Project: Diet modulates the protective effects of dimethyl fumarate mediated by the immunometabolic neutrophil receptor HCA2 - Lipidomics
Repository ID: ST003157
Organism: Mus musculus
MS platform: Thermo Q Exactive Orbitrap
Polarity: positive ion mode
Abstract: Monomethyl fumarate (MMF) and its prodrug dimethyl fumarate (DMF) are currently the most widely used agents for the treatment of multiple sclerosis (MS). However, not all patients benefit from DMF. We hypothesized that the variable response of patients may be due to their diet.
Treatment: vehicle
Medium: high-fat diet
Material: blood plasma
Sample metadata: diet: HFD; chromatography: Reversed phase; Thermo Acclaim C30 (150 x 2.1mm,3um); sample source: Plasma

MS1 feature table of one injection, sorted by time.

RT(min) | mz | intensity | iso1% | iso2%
7.42 | 1124.498 | 3.3e5 | - | -
7.42 | 1413.021 | 3.3e5 | - | -
7.42 | 764.518 | 3.0e5 | - | -
7.42 | 924.267 | 2.5e5 | - | -
7.42 | 1074.482 | 2.2e5 | - | -
7.42 | 817.049 | 2.2e5 | - | -
7.42 | 914.596 | 2.0e5 | - | -
7.42 | 886.543 | 2.0e5 | - | -
7.47 | 727.573 | 6.3e6 | 46 | 12
7.47 | 820.506 | 2.5e6 | 58 | -
7.47 | 429.371 | 2.4e6 | 35 | -
7.47 | 742.536 | 1.9e6 | 59 | -
7.47 | 749.555 | 1.7e6 | 52 | -
7.47 | 1532.059 | 1.5e6 | 97 | -
7.47 | 1510.080 | 1.4e6 | 90 | -
7.47 | 780.612 | 8.1e5 | - | -
7.47 | 677.557 | 7.3e5 | 33 | -
7.47 | 828.044 | 6.9e5 | - | -
7.47 | 938.506 | 6.6e5 | 54 | -
7.47 | 1167.801 | 6.0e5 | - | -
7.47 | 1024.704 | 5.7e5 | 150 | -
7.47 | 780.648 | 5.7e5 | - | -
7.47 | 1192.307 | 5.3e5 | 176 | -
7.47 | 810.592 | 4.9e5 | - | -
7.47 | 1006.496 | 4.9e5 | - | -
7.47 | 884.538 | 4.8e5 | - | -
7.47 | 803.036 | 4.6e5 | - | -
7.47 | 743.460 | 4.2e5 | - | -
7.47 | 704.491 | 3.7e5 | - | -
7.47 | 1226.804 | 3.3e5 | - | -
7.47 | 1360.992 | 3.1e5 | - | -
7.47 | 693.445 | 2.0e5 | - | -
7.52 | 1496.819 | 3.0e6 | 87 | -
7.52 | 1491.865 | 2.8e6 | 89 | 41
7.52 | 623.502 | 2.6e6 | 40 | 14
7.52 | 900.556 | 1.3e6 | 42 | -
7.52 | 445.366 | 6.5e5 | - | -
7.52 | 848.574 | 6.4e5 | 68 | -
7.52 | 837.494 | 5.6e5 | - | -
7.52 | 738.646 | 5.1e5 | - | -
7.56 | 1474.838 | 4.3e6 | 96 | 45
7.56 | 800.578 | 1.3e6 | 56 | -
7.61 | 1558.075 | 3.2e6 | 147 | -
7.61 | 794.509 | 2.5e6 | 41 | -
7.61 | 827.595 | 1.3e6 | - | -
7.61 | 743.568 | 9.5e5 | - | -
7.61 | 1002.693 | 7.1e5 | 123 | -
7.61 | 1168.303 | 5.5e5 | - | -
7.64 | 792.551 | 1.1e7 | 47 | -
7.64 | 803.603 | 1.0e7 | 46 | 16
7.64 | 846.520 | 7.0e6 | 58 | 14
7.64 | 1534.076 | 6.0e6 | 100 | 104
7.64 | 721.584 | 5.7e6 | 44 | -
7.64 | 880.581 | 3.7e6 | 53 | -
7.64 | 1608.092 | 3.0e6 | - | -
7.64 | 756.609 | 2.7e6 | - | -
7.64 | 825.585 | 2.4e6 | - | -
7.64 | 1517.100 | 2.2e6 | 103 | -
7.64 | 1468.086 | 2.2e6 | 56 | -
7.64 | 1227.749 | 1.9e6 | 54 | -
7.64 | 1193.815 | 1.8e6 | - | -
7.64 | 804.042 | 1.6e6 | - | -
7.64 | 1249.735 | 1.6e6 | - | -
7.64 | 1445.102 | 1.6e6 | - | -
7.64 | 981.180 | 1.3e6 | - | -
7.64 | 1658.106 | 1.2e6 | 104 | -
7.64 | 1602.071 | 1.1e6 | - | -
7.64 | 756.460 | 1.0e6 | - | -
7.64 | 1249.806 | 1.0e6 | - | -
7.64 | 1156.303 | 7.9e5 | 113 | -
7.64 | 864.513 | 6.1e5 | - | -
7.64 | 1339.009 | 5.3e5 | - | -
7.64 | 815.599 | 5.1e5 | - | -
7.64 | 1228.313 | 4.7e5 | - | -
7.69 | 1512.095 | 8.2e6 | 102 | 44
7.69 | 806.646 | 8.1e6 | - | -
7.69 | 1609.097 | 5.9e6 | 99 | -
7.69 | 1206.320 | 5.8e6 | 129 | -
7.69 | 1610.606 | 4.8e6 | - | -
7.69 | 1584.594 | 4.3e6 | 67 | -
7.69 | 806.466 | 3.7e6 | - | -
7.69 | 1181.313 | 2.9e6 | 116 | -
7.69 | 1495.117 | 2.9e6 | 92 | -
7.69 | 1644.096 | 2.7e6 | - | -
7.69 | 2012.885 | 2.4e6 | - | -
7.69 | 1987.872 | 2.3e6 | - | -
7.69 | 2012.385 | 2.2e6 | - | -
7.69 | 788.517 | 1.8e6 | 51 | -
7.69 | 738.503 | 1.7e6 | - | -
7.69 | 1677.085 | 1.5e6 | - | -
7.69 | 793.052 | 1.5e6 | - | -
7.69 | 1240.318 | 1.5e6 | 155 | -
7.69 | 1573.601 | 1.3e6 | - | -
7.69 | 913.524 | 1.2e6 | - | -
7.69 | 1215.309 | 1.1e6 | 109 | -
7.69 | 1218.821 | 1.0e6 | 93 | -
7.69 | 597.485 | 9.7e5 | - | -
7.69 | 1389.025 | 9.3e5 | 78 | -
7.69 | 1626.081 | 9.1e5 | 152 | -
7.69 | 886.506 | 8.9e5 | - | -
7.69 | 1170.826 | 8.4e5 | - | -
7.69 | 1597.098 | 8.4e5 | 109 | -
7.69 | 1606.078 | 7.4e5 | - | -
7.69 | 1651.077 | 7.3e5 | - | -
7.69 | 1676.082 | 7.2e5 | - | -
7.69 | 1549.104 | 7.1e5 | - | -
7.69 | 1559.590 | 6.6e5 | - | -
7.69 | 719.459 | 5.0e5 | - | -
7.69 | 692.521 | 5.0e5 | - | -
7.69 | 674.805 | 4.9e5 | - | -
7.76 | 1231.330 | 4.9e6 | 133 | -
7.76 | 844.520 | 4.3e6 | 50 | -
7.76 | 1652.078 | 3.2e6 | 87 | -
7.76 | 1265.825 | 1.9e6 | - | -
7.76 | 734.574 | 1.9e6 | - | -
7.76 | 1619.090 | 1.7e6 | - | -
7.76 | 1220.838 | 1.5e6 | - | -
7.76 | 1669.093 | 1.3e6 | - | -
7.76 | 829.047 | 1.2e6 | - | -
7.76 | 964.519 | 1.1e6 | - | -
7.76 | 769.476 | 9.7e5 | - | -
7.76 | 865.619 | 8.4e5 | - | -
7.76 | 1387.010 | 7.5e5 | - | -
7.76 | 840.550 | 5.8e5 | - | -
7.76 | 256.299 | 3.0e5 | - | -
7.82 | 818.566 | 3.6e6 | 71 | 18
7.82 | 764.557 | 1.5e6 | - | -
7.82 | 980.680 | 1.0e6 | 50 | -
7.86 | 859.530 | 9.5e6 | 50 | -
7.86 | 881.512 | 9.0e6 | 57 | -
7.86 | 903.495 | 3.4e6 | - | -
7.86 | 741.552 | 2.9e6 | - | -
7.86 | 1736.087 | 1.6e6 | - | -
7.86 | 1720.072 | 1.3e6 | - | -
7.86 | 1742.050 | 1.1e6 | - | -
7.86 | 958.663 | 1.1e6 | 87 | -
7.86 | 1219.830 | 1.1e6 | - | -
7.86 | 802.591 | 7.7e5 | - | -
7.86 | 1673.072 | 5.5e5 | 116 | -
7.91 | 1538.112 | 9.9e6 | 102 | 49
7.91 | 1610.106 | 8.0e6 | 92 | -
7.91 | 1641.085 | 6.2e6 | 110 | 62
7.91 | 1560.093 | 5.3e6 | 102 | -
7.91 | 1663.067 | 4.1e6 | 117 | -
7.91 | 1685.053 | 2.9e6 | 104 | 108
7.91 | 715.574 | 1.9e6 | 45 | -
7.91 | 718.537 | 1.3e6 | 38 | -
7.91 | 1628.084 | 1.2e6 | 86 | -
7.91 | 1194.321 | 1.0e6 | - | -
7.91 | 1678.087 | 8.8e5 | 112 | -
7.91 | 1648.075 | 8.7e5 | 139 | -
7.97 | 1667.105 | 7.9e6 | 93 | 54
7.97 | 1195.329 | 4.8e6 | 145 | -
7.97 | 586.436 | 4.8e6 | 39 | -
7.97 | 1586.611 | 4.5e6 | - | -
7.97 | 1550.112 | 3.8e6 | - | -
7.97 | 738.541 | 3.2e6 | 47 | -
7.97 | 1208.333 | 2.5e6 | - | -
7.97 | 1599.113 | 2.4e6 | 39 | -
7.97 | 1183.326 | 1.8e6 | 118 | -
7.97 | 1184.839 | 1.8e6 | - | -
7.97 | 1599.613 | 1.8e6 | - | -
7.97 | 1208.835 | 1.4e6 | - | -
7.97 | 794.056 | 1.4e6 | - | -
7.97 | 937.154 | 1.4e6 | - | -
7.97 | 1636.585 | 1.2e6 | - | -
7.97 | 1638.595 | 1.1e6 | - | -
7.97 | 1645.096 | 1.1e6 | - | -
7.97 | 1620.097 | 9.6e5 | - | -
7.97 | 1230.326 | 8.1e5 | - | -
7.97 | 714.506 | 7.1e5 | - | -
7.97 | 1661.585 | 6.9e5 | - | -
7.97 | 1766.049 | 6.9e5 | - | -
7.97 | 1627.097 | 6.8e5 | - | -
7.97 | 1524.110 | 4.3e5 | - | -
8.01 | 1638.146 | 7.3e6 | 115 | -
8.01 | 885.546 | 5.0e6 | 59 | 17
8.01 | 820.523 | 4.0e6 | 51 | -
8.01 | 907.530 | 3.9e6 | 52 | -
8.01 | 1689.084 | 3.6e6 | 111 | 66
8.01 | 1660.126 | 3.0e6 | 98 | -
8.01 | 1617.086 | 2.2e6 | 105 | -
8.01 | 1654.093 | 1.9e6 | 133 | 49
8.01 | 1573.101 | 1.9e6 | 112 | -
8.01 | 805.052 | 1.7e6 | 33 | -
8.01 | 1711.068 | 1.6e6 | 145 | -
8.01 | 1650.097 | 1.5e6 | - | -
8.01 | 1229.830 | 1.5e6 | - | -
8.01 | 1547.084 | 1.4e6 | - | -
8.01 | 811.600 | 1.3e6 | - | -
8.01 | 841.616 | 1.3e6 | 50 | -
8.01 | 745.477 | 1.1e6 | - | -
8.01 | 817.051 | 7.9e5 | - | -
8.01 | 1188.826 | 7.7e5 | - | -
8.01 | 1699.069 | 7.6e5 | - | -
8.01 | 1738.088 | 6.6e5 | - | -
8.01 | 914.639 | 5.0e5 | 127 | -
8.01 | 1701.079 | 4.5e5 | - | -
8.07 | 878.567 | 9.2e6 | 56 | 15
8.07 | 872.536 | 8.8e6 | 51 | 17
8.07 | 852.558 | 7.2e6 | 43 | -
8.07 | 790.535 | 4.2e6 | 49 | -
8.07 | 764.522 | 3.9e6 | 59 | -
8.07 | 857.515 | 3.0e6 | 64 | -
8.07 | 835.532 | 2.6e6 | 46 | -
8.07 | 779.605 | 2.6e6 | 45 | -
8.07 | 777.588 | 2.2e6 | - | -
8.07 | 889.525 | 1.5e6 | 49 | -
8.07 | 929.509 | 1.5e6 | - | -
8.07 | 1363.015 | 9.4e5 | 89 | 90
8.07 | 940.523 | 7.5e5 | - | -
8.07 | 862.507 | 4.8e5 | - | -
8.13 | 866.622 | 7.9e5 | - | -
8.13 | 801.583 | 7.2e5 | - | -
8.18 | 1476.855 | 1.0e7 | 78 | 41
8.18 | 1493.883 | 5.9e6 | 75 | 34
8.18 | 1498.837 | 5.0e6 | 85 | 39
8.18 | 623.503 | 4.4e6 | 51 | -
8.18 | 816.550 | 3.8e6 | 49 | -
8.18 | 791.604 | 2.7e6 | 47 | -
8.18 | 883.531 | 2.6e6 | 67 | -
8.18 | 882.598 | 2.3e6 | 56 | -
8.18 | 822.524 | 9.2e5 | 44 | -
8.18 | 848.577 | 4.9e5 | - | -
8.18 | 829.678 | 4.0e5 | - | -
8.23 | 740.558 | 8.8e6 | 47 | -
8.23 | 816.589 | 4.1e6 | 56 | -
8.23 | 839.553 | 2.5e6 | 54 | -
8.23 | 861.546 | 2.1e6 | - | -
8.23 | 863.511 | 1.3e6 | - | -
8.23 | 714.541 | 1.3e6 | - | -
8.23 | 762.540 | 1.1e6 | - | -
8.23 | 893.128 | 5.6e5 | - | -
8.28 | 766.534 | 1.1e7 | 50 | -
8.28 | 846.521 | 7.3e6 | 55 | -
8.28 | 740.522 | 6.2e6 | 45 | -
8.28 | 1512.096 | 6.1e6 | 98 | -
8.28 | 1535.081 | 4.8e6 | - | -
8.28 | 1538.113 | 4.6e6 | 98 | -
8.28 | 1560.097 | 4.0e6 | 96 | -
8.28 | 922.552 | 1.5e6 | 51 | -
8.28 | 834.523 | 1.2e6 | - | -
8.28 | 649.516 | 1.0e6 | - | -
8.28 | 870.536 | 4.9e5 | - | -
8.33 | 1585.098 | 9.2e6 | - | -
8.33 | 827.599 | 5.0e6 | - | -
8.33 | 897.542 | 3.0e6 | - | -
8.33 | 1207.325 | 2.6e6 | - | -
8.33 | 750.564 | 2.0e6 | - | -
8.33 | 1219.828 | 1.6e6 | - | -
8.38 | 1459.119 | 7.3e6 | 78 | -
8.38 | 1610.108 | 6.0e6 | 102 | -
8.38 | 766.573 | 4.9e6 | 69 | -
8.38 | 1550.109 | 4.0e6 | 105 | 101
8.38 | 1231.333 | 2.9e6 | 150 | -
8.38 | 1481.112 | 2.9e6 | - | -
8.38 | 1600.116 | 2.8e6 | 48 | -
8.38 | 1220.836 | 2.3e6 | - | -
8.38 | 1985.377 | 2.0e6 | - | -
8.38 | 1547.093 | 1.9e6 | 63 | 58
8.38 | 1598.106 | 1.8e6 | 118 | -
8.38 | 1507.116 | 1.6e6 | 106 | -
8.38 | 594.485 | 9.7e5 | - | -
8.38 | 1622.604 | 9.1e5 | - | -
8.45 | 1583.618 | 9.3e6 | 96 | -
8.45 | 1986.895 | 7.3e6 | - | -
8.45 | 1572.119 | 6.9e6 | 95 | -
8.45 | 1428.120 | 5.7e6 | 100 | 38
8.45 | 1180.334 | 5.7e6 | - | -
8.45 | 1634.612 | 5.7e6 | 74 | 36
8.45 | 685.562 | 5.2e6 | 44 | -
8.45 | 2338.684 | 5.0e6 | 48 | -
8.45 | 1576.127 | 4.6e6 | 90 | 69
8.45 | 790.576 | 3.8e6 | 48 | -
8.45 | 1485.133 | 3.1e6 | 113 | -
8.45 | 1623.106 | 3.0e6 | 120 | -
8.45 | 844.519 | 2.8e6 | 52 | -
8.45 | 1129.334 | 2.7e6 | - | -
8.45 | 1574.115 | 2.0e6 | - | -
8.45 | 1617.608 | 1.6e6 | - | -
8.45 | 1625.122 | 1.5e6 | - | -
8.45 | 1969.391 | 1.3e6 | - | -
8.45 | 800.580 | 1.3e6 | - | -
8.45 | 865.620 | 8.9e5 | - | -
8.45 | 2027.907 | 8.3e5 | - | -
8.51 | 1535.150 | 1.1e7 | 93 | 44
8.51 | 776.577 | 8.9e6 | 39 | -
8.51 | 716.555 | 2.6e6 | - | -
8.51 | 1648.123 | 1.7e6 | - | -
8.51 | 1214.329 | 1.3e6 | - | -
8.51 | 1702.095 | 1.3e6 | 124 | -
8.51 | 1598.622 | 1.2e6 | 183 | -
8.51 | 666.482 | 1.1e6 | - | -
8.51 | 1233.846 | 8.8e5 | - | -
8.51 | 769.479 | 8.1e5 | - | -
8.51 | 742.531 | 7.4e5 | - | -
8.57 | 1664.159 | 9.5e6 | - | -
8.57 | 1557.130 | 5.4e6 | 108 | -
8.57 | 1666.167 | 5.2e6 | - | -
8.57 | 896.534 | 4.1e6 | - | -
8.57 | 1596.125 | 3.3e6 | 70 | -
8.57 | 1245.344 | 1.3e6 | - | -
8.57 | 1604.089 | 1.1e6 | 158 | -
8.63 | 599.502 | 6.6e6 | - | -
8.69 | 625.518 | 8.2e6 | 43 | -
8.69 | 796.582 | 4.1e6 | - | -
8.69 | 826.594 | 3.9e6 | - | -
8.69 | 742.571 | 1.7e6 | - | -
8.75 | 1521.210 | 1.1e7 | - | -
8.75 | 1607.106 | 5.0e6 | - | -
8.75 | 1196.335 | 3.6e6 | - | -
8.80 | 1954.907 | 1.1e7 | 210 | -
8.80 | 1977.391 | 1.1e7 | - | -
8.80 | 2357.178 | 1.0e7 | 166 | -
8.80 | 1967.904 | 8.6e6 | 131 | -
8.80 | 1548.090 | 6.6e6 | - | -
8.80 | 1577.124 | 6.5e6 | - | -
8.80 | 623.504 | 4.3e6 | - | -
8.80 | 1184.340 | 3.5e6 | - | -
8.80 | 391.529 | 1.6e6 | - | -
8.80 | 2365.164 | 1.4e6 | 166 | -
8.87 | 1968.411 | 9.2e6 | 122 | -
8.87 | 2371.185 | 8.9e6 | 148 | -
8.87 | 1979.906 | 6.8e6 | - | -
8.87 | 2306.683 | 4.6e6 | - | -
8.87 | 2750.474 | 3.9e6 | - | -
8.87 | 575.502 | 3.6e6 | - | -
8.87 | 782.343 | 3.5e6 | - | -
8.87 | 2363.684 | 1.7e6 | - | -
8.93 | 1550.130 | 7.3e6 | - | -
8.93 | 2382.689 | 6.5e6 | - | -
8.93 | 2381.175 | 6.2e6 | 108 | -
8.93 | 1992.412 | 5.9e6 | - | -
8.93 | 1990.902 | 5.9e6 | - | -
8.93 | 1600.122 | 5.5e6 | - | -
8.93 | 1588.624 | 5.2e6 | - | -
8.93 | 1990.399 | 5.1e6 | - | -
8.93 | 2374.713 | 4.9e6 | - | -
8.93 | 1572.102 | 3.5e6 | 96 | -
8.98 | 820.579 | 9.6e6 | - | -
8.98 | 1563.111 | 8.5e6 | - | -
8.98 | 2333.689 | 3.9e6 | - | -
8.98 | 1490.113 | 2.4e6 | - | -
8.98 | 802.593 | 2.2e6 | - | -
9.04 | 2324.695 | 1.0e7 | 67 | -
9.04 | 2312.190 | 5.7e6 | - | -
9.10 | 1908.412 | 8.9e6 | - | -
9.10 | 705.588 | 8.8e6 | 34 | -
9.10 | 379.027 | 6.9e6 | - | -
9.10 | 379.277 | 5.4e6 | - | -
9.10 | 1148.844 | 4.7e6 | - | -
9.15 | 1558.098 | 1.1e7 | - | -
9.15 | 1527.114 | 8.3e6 | 168 | -
9.15 | 1916.894 | 8.1e6 | 178 | -
9.15 | 1529.129 | 5.6e6 | - | -
9.21 | 1540.622 | 1.1e7 | 56 | -
9.21 | 1569.603 | 1.1e7 | - | -
9.21 | 1929.891 | 1.0e7 | 196 | -
9.21 | 2308.682 | 8.1e6 | 210 | -
9.21 | 1582.102 | 6.5e6 | - | -
9.21 | 2321.180 | 5.5e6 | 309 | -
9.21 | 1159.331 | 5.4e6 | 128 | -
9.21 | 2334.181 | 5.3e6 | 174 | -
9.21 | 796.521 | 3.9e6 | 43 | -
9.21 | 1942.398 | 3.9e6 | 199 | -
9.21 | 1563.625 | 3.3e6 | - | -
9.21 | 2702.466 | 2.4e6 | - | -
9.21 | 1948.896 | 1.9e6 | - | -
9.21 | 2327.684 | 1.9e6 | - | -
9.27 | 1955.914 | 9.7e6 | 153 | -
9.27 | 1172.338 | 8.7e6 | 109 | -
9.27 | 1620.187 | 8.6e6 | - | -
9.27 | 2348.206 | 8.0e6 | - | -
9.27 | 1566.642 | 7.6e6 | - | -
9.27 | 1968.915 | 6.9e6 | 137 | -
9.27 | 2360.703 | 6.8e6 | - | -
9.27 | 2326.711 | 6.1e6 | - | -
9.27 | 1582.613 | 5.9e6 | - | -
9.27 | 2350.195 | 5.9e6 | - | -
9.27 | 2325.196 | 3.8e6 | - | -
9.27 | 1576.130 | 3.2e6 | 120 | -
9.27 | 822.538 | 2.8e6 | - | -
9.27 | 1967.912 | 2.7e6 | - | -
9.27 | 2374.208 | 2.3e6 | - | -
9.27 | 1585.123 | 2.2e6 | - | -
9.27 | 2340.683 | 2.1e6 | - | -
9.27 | 2359.703 | 2.1e6 | - | -
9.27 | 651.532 | 1.9e6 | - | -
9.33 | 1185.344 | 6.8e6 | 141 | -
9.33 | 833.587 | 6.0e6 | - | -
9.33 | 1970.930 | 5.5e6 | - | -
9.33 | 2373.707 | 4.3e6 | - | -
9.33 | 816.591 | 3.9e6 | - | -
9.33 | 1591.649 | 3.3e6 | - | -
9.33 | 2375.703 | 2.7e6 | - | -
9.33 | 1983.428 | 2.7e6 | - | -
9.33 | 1961.395 | 2.2e6 | - | -
9.33 | 2372.704 | 1.8e6 | - | -
9.33 | 1980.926 | 1.6e6 | 202 | -
9.38 | 860.616 | 5.6e6 | 65 | -
